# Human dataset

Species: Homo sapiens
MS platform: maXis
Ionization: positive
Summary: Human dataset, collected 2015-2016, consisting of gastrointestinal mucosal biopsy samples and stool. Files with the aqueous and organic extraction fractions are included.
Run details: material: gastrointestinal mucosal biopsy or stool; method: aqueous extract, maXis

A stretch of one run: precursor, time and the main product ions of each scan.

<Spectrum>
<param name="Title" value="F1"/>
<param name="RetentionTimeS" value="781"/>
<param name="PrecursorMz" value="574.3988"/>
<moz>89.0580 105.0696 117.0904 121.0969 122.0634 123.1154 140.0692 176.1363 190.9033 193.8810 264.2751 293.2006 309.1782 314.1997 314.8980 322.9882 349.1878 357.2157 400.9178 444.0654 447.2882 448.6555 470.6957 504.9076 505.6717 519.2712 571.3020 574.4024</moz>
<relInt>8 7 7 10 8 7 7 8 7 7 7 8 7 8 7 7 9 8 7 8 8 9 7 7 7 8 7 100</relInt>
</Spectrum>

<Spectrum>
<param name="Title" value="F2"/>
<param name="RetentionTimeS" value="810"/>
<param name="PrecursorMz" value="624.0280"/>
<moz>331.9486 393.9651 455.9809 475.9872 477.9816 539.9990 558.0084 622.0216 624.0239</moz>
<relInt>2 3 2 3 5 12 4 100 2</relInt>
</Spectrum>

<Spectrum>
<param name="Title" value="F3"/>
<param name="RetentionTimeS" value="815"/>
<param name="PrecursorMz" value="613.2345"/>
<moz>124.0871 147.0487 152.0194 158.9642 184.8930 201.1774 265.1160 281.1656 284.8272 296.3405 302.1378 308.8081 310.8199 321.1157 329.2127 342.7808 350.1770 351.1262 399.1415 406.0293 425.1219 449.9882 557.1584 568.3243 610.2745 610.4562 611.4290 613.2335</moz>
<relInt>11 10 11 9 11 9 11 11 10 11 10 9 9 10 9 9 9 9 11 9 11 12 11 10 12 11 27 100</relInt>
</Spectrum>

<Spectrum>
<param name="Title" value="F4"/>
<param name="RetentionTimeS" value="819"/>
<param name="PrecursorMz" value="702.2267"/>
<moz>149.0472 167.0597 207.0351 223.0681 224.0681 225.0443 225.0643 266.9997 281.0581 283.0506 284.8153 285.0163 299.0667 300.0680 301.0629 339.0475 341.0219 355.0767 356.0770 357.0730 359.0326 360.0357 361.0332 371.1124 373.0996 429.0936 430.0932 445.1363</moz>
<relInt>19 7 13 32 6 16 20 11 25 9 12 34 25 26 15 9 11 100 29 17 22 25 18 22 12 13 9 8</relInt>
</Spectrum>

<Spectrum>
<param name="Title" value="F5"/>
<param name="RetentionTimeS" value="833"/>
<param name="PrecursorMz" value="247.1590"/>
<moz>107.0570 108.8978 121.0990 124.0843 125.0834 148.0819 150.0581 150.0775 150.0970 153.1123 163.0833 164.9033 165.1066 177.0788 178.9512 214.1134 230.0746 240.8685 245.1894</moz>
<relInt>14 7 9 100 11 62 9 5 9 14 9 8 13 7 8 9 6 11 10</relInt>
</Spectrum>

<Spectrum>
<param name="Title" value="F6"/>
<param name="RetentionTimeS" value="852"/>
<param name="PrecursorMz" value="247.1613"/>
<moz>95.0429 107.0565 115.9630 124.0845 124.1178 125.0785 125.1208 125.8823 135.1159 137.0591 141.0650 148.0832 148.1953 149.0896 150.0620 165.1103 169.0996 177.1440 189.1235 190.1116 202.0991 204.0167 204.1246 205.1056 219.1476 231.1394</moz>
<relInt>9 15 7 100 10 7 5 4 9 9 7 20 7 8 6 34 9 7 9 6 8 9 6 7 8 8</relInt>
</Spectrum>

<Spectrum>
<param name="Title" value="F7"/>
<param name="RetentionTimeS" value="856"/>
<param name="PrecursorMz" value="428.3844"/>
<moz>149.0930 156.1402 158.9608 165.1257 174.0188 181.0503 184.8898 190.9003 199.0433 204.0976 233.0670 244.2097 247.0290 265.1060 287.0889 289.2079 294.9489 295.1538 315.1834 325.2100 327.2201 328.2389 356.3967 379.3219 389.1523 414.3613 426.2975 428.3839</moz>
<relInt>5 5 9 6 6 5 5 6 6 4 5 5 5 5 4 6 5 4 5 4 5 5 6 5 5 5 4 100</relInt>
</Spectrum>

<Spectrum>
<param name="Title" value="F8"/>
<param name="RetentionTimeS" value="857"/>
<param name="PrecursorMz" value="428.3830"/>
<moz>140.8961 145.1871 149.0977 158.9685 172.9794 175.0141 183.9532 184.8872 214.0502 228.0989 233.0732 269.1442 277.2427 278.9830 312.9150 327.2267 336.1258 358.1891 366.6541 372.3242 372.8997 373.0460 412.3408 413.3602 426.3427 426.3861 426.6876 428.3829</moz>
<relInt>8 6 9 15 7 8 6 7 9 10 15 7 7 7 8 18 9 7 6 7 8 8 7 10 7 6 6 100</relInt>
</Spectrum>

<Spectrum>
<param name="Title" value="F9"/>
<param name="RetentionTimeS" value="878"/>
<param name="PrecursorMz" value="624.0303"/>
<moz>191.9613 269.9337 289.9418 290.9255 329.9590 351.9567 353.9558 393.9684 413.9712 455.9874 475.9878 477.9861 540.0003 541.0017 558.0103 622.0236 624.0226</moz>
<relInt>2 2 2 3 2 2 2 3 2 3 5 8 14 2 7 100 4</relInt>
</Spectrum>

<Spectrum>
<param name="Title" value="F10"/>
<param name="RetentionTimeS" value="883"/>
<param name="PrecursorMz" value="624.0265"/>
<moz>289.9411 331.9550 351.9548 393.9673 395.9604 415.9646 455.9801 475.9859 477.9829 540.0024 541.0058 558.0104 622.0232 624.0258</moz>
<relInt>3 3 5 4 2 3 5 4 9 16 3 9 100 5</relInt>
</Spectrum>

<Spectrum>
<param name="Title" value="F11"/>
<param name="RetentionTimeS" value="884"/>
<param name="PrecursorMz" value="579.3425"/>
<moz>130.9145 136.9945 164.9210 176.0582 184.8839 217.0760 235.9521 255.0560 277.1757 314.1565 315.1826 343.2111 343.7660 345.2050 351.2286 353.9159 362.2132 373.0214 373.1865 373.2288 465.2243 478.1102 487.3381 511.2724 536.2039 548.8991 577.4003 579.3416</moz>
<relInt>11 17 10 13 13 10 14 14 10 12 13 16 10 10 10 11 13 11 10 25 10 14 18 15 10 12 11 100</relInt>
</Spectrum>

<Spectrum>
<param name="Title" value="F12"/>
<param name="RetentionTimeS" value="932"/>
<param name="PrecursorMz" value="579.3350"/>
<moz>120.9831 146.9093 174.0185 176.9201 177.0100 180.9697 185.8880 208.1006 210.0348 255.0627 273.9315 280.0083 315.1639 316.1952 327.2238 343.2122 344.1993 345.1962 345.2220 351.2123 355.2449 407.1071 420.2908 576.4056 576.4867 577.3336 577.5276 579.3379</moz>
<relInt>13 11 13 15 10 11 16 11 11 17 10 12 11 14 14 18 11 11 11 10 13 13 13 11 11 12 17 100</relInt>
</Spectrum>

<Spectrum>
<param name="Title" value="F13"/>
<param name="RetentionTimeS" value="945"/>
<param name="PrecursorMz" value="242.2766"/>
<moz>99.9954 100.1097 101.1097 121.0984 126.9622 129.0424 130.1556 142.1553 151.9822 168.0552 170.0548 176.0610 184.1993 184.9804 186.2195 187.2202 201.1111 203.1288 212.1362 215.1170 242.2759</moz>
<relInt>10 13 16 15 11 10 13 55 11 19 11 8 13 10 25 12 17 13 9 15 100</relInt>
</Spectrum>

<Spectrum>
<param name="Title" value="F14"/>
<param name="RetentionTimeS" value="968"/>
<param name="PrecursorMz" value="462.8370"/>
<moz>95.9156 123.0356 133.0083 158.9574 162.0488 176.9936 182.0752 184.8921 185.9742 188.1273 189.0035 190.8954 191.0296 215.0299 226.0634 226.9337 244.8575 294.9307 330.9893 335.1066 337.1875 346.1153 352.0276 361.1787 376.1889 389.2386 393.1919 395.2657</moz>
<relInt>11 9 9 100 14 11 10 10 10 12 10 12 11 9 13 9 19 11 12 10 11 9 10 9 12 13 11 10</relInt>
</Spectrum>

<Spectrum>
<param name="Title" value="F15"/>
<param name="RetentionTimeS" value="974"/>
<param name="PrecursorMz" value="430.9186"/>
<moz>49.9987 78.8802 90.9756 148.8823 157.8318 158.9300 158.9657 159.9679 160.9660 179.1065 182.8958 184.8900 190.0288 226.9527 227.9630 229.0197 229.1521 247.1149 248.0469 252.8767 263.0049 268.0652 276.9500 294.9417 315.1894 332.3380 393.1341 428.4135</moz>
<relInt>5 5 13 5 5 4 100 4 5 4 8 8 4 78 4 4 4 6 4 11 4 6 5 10 4 4 5 4</relInt>
</Spectrum>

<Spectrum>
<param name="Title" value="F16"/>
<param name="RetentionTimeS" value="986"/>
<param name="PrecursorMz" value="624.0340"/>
<moz>331.9535 393.9709 413.9747 415.9719 455.9861 475.9904 477.9890 540.0059 558.0154 622.0292 624.0306</moz>
<relInt>2 4 2 2 3 4 5 13 4 100 2</relInt>
</Spectrum>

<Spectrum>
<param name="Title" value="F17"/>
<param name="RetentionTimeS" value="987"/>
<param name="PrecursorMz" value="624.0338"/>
<moz>393.9698 413.9760 415.9698 455.9868 475.9923 477.9880 540.0052 558.0135 622.0292 624.0303</moz>
<relInt>4 2 3 3 3 7 13 4 100 3</relInt>
</Spectrum>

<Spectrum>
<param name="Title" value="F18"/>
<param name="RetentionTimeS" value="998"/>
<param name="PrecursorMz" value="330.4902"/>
<moz>146.8795 156.8666 162.8792 172.8615 174.9010 179.8817 180.8859 187.8650 190.8708 191.8736 200.8648 201.8651 202.8724 204.8686 206.8674 208.8810 209.8866 218.8672 226.8922 226.9271 228.8829 236.8753 246.8612 248.8614 254.8860 263.9177 264.8706 282.8832</moz>
<relInt>12 11 12 91 11 10 36 10 100 13 35 16 20 11 10 100 15 38 80 16 11 19 62 12 11 10 33 38</relInt>
</Spectrum>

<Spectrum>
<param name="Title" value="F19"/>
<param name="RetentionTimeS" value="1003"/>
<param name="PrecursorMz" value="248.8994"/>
<moz>95.9784 101.9416 113.9630 115.9587 122.9684 124.0869 128.8749 132.9086 133.9696 141.9504 147.9117 148.0825 151.9828 156.8905 159.0105 165.9194 171.0641 172.0874 174.8977 192.9100 194.9449 200.8803 203.8738 211.9394 220.8899 221.8392 226.8942 228.8843</moz>
<relInt>11 9 15 100 10 11 10 9 17 13 10 9 10 16 11 11 10 10 16 21 14 10 10 10 9 10 30 16</relInt>
</Spectrum>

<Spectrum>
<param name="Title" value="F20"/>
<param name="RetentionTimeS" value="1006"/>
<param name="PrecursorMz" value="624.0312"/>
<moz>393.9687 413.9750 415.9705 455.9847 475.9913 477.9876 540.0038 558.0153 622.0281 624.0313</moz>
<relInt>3 2 2 2 3 5 12 5 100 2</relInt>
</Spectrum>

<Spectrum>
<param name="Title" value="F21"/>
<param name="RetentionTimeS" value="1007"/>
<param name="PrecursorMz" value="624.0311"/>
<moz>393.9688 413.9745 455.9854 475.9912 477.9868 540.0046 558.0145 622.0286</moz>
<relInt>3 2 3 3 5 12 4 100</relInt>
</Spectrum>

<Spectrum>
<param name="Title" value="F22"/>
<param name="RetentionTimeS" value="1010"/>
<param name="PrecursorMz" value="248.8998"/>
<moz>79.9241 113.9653 115.9582 119.0151 121.1038 124.0882 128.9690 133.9726 136.0595 150.9245 158.9227 165.1085 166.0959 168.8561 173.8649 174.8975 190.8699 197.8793 203.9444 208.8398 208.9116 209.9414 212.0231 216.8463 226.8287 229.9258 230.9034 231.8286</moz>
<relInt>9 16 100 9 8 19 10 16 9 8 11 10 9 9 10 19 10 9 9 9 10 10 9 9 9 9 9 9</relInt>
</Spectrum>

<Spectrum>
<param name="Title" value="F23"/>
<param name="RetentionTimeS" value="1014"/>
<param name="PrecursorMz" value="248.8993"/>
<moz>61.9996 76.9264 111.9686 113.9616 113.9821 115.9590 116.9634 124.0847 131.9762 133.9700 135.8973 141.9911 146.0704 162.8914 166.9116 168.9517 174.9050 180.9174 185.9255 187.9275 188.9398 190.8682 205.9286 208.9461 214.8662 217.8983 231.2901 237.9089</moz>
<relInt>7 8 11 30 7 100 8 6 6 11 6 6 7 6 10 6 7 6 7 8 10 7 6 7 7 6 8 6</relInt>
</Spectrum>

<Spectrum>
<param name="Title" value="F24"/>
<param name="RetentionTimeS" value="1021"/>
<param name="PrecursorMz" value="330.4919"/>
<moz>128.8707 156.8653 172.8611 173.8636 180.8847 181.8785 189.8715 190.8721 191.8742 200.8670 201.8649 202.8707 203.8740 204.8756 208.8822 209.8823 218.8665 219.8739 226.8921 227.8912 236.8778 237.8812 238.8884 246.8638 248.8571 254.8875 264.8722 282.8808</moz>
<relInt>16 12 71 14 12 7 8 100 18 28 21 27 7 9 67 12 14 9 46 8 20 7 8 22 7 19 24 21</relInt>
</Spectrum>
